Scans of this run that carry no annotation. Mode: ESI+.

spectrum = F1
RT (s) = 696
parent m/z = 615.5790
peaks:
614.5219|3;614.5643|5;615.5113|5;615.5790|100
END

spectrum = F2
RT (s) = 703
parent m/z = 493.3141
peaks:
491.3123|3;493.3155|100
END

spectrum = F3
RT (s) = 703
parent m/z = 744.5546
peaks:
317.2071|3;460.2841|19;461.2854|8;676.4565|5;677.4647|2;741.5200|2;742.5914|2;744.5521|100
END

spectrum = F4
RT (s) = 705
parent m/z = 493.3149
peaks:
491.3384|3;493.3150|100
END

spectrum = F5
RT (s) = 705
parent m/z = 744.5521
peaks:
226.9544|2;314.9859|3;317.2104|3;460.2817|23;461.2806|10;676.4537|11;677.4508|3;741.5762|2;
742.6035|2;744.5528|100
END

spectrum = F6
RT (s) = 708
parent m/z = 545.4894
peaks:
542.4680|3;545.4910|100
END

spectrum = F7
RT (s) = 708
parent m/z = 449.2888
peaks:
187.0385|8;447.2788|5;449.2872|100
END

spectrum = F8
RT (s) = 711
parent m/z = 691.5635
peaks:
170.9689|5;463.3564|57;464.3559|14;465.3768|7;689.5521|7;691.5629|100
END

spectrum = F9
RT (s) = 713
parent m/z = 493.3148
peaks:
127.0407|3;142.0578|3;493.3125|100
END

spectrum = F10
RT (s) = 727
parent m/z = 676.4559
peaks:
158.9655|2;184.8958|2;200.9558|9;216.9234|2;226.9551|4;336.9268|4;410.2340|19;411.2386|2;
538.5220|4;676.4550|100
END

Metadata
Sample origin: Homo sapiens
MS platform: maXis
Preparation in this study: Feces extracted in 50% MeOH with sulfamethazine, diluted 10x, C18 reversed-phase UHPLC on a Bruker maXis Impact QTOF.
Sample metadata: method: C18 RP-UHPLC, Bruker maXis Impact; extract: 50% methanol; treatment: no buffer; clinical group: HIV infection with opioid and methamphetamine addiction; material: feces
Dataset: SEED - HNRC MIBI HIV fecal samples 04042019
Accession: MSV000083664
